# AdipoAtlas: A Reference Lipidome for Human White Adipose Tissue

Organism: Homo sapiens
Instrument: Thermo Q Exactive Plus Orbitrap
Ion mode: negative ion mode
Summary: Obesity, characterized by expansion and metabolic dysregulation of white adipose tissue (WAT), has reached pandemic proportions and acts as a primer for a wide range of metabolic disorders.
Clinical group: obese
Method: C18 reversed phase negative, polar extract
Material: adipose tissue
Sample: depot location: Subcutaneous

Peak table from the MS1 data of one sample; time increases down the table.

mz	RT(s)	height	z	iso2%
164.842	1740	5.0e4	-	-
164.842	1748	4.1e4	-	-
171.832	1751	3.8e4	-	-
198.803	1752	9.8e4	-	-
169.833	1766	7.7e4	-	-
206.973	1774	1.0e6	-	-
198.803	1777	7.0e4	-	-
198.803	1784	6.3e4	-	-
198.803	1787	5.4e4	-	-
198.803	1791	5.6e4	-	-
198.803	1798	5.3e4	-	-
198.803	1806	5.1e4	-	-
198.803	1811	5.4e4	-	-
198.803	1818	4.4e4	-	-
198.803	1832	4.1e4	-	-
198.803	1868	3.8e4	-	-
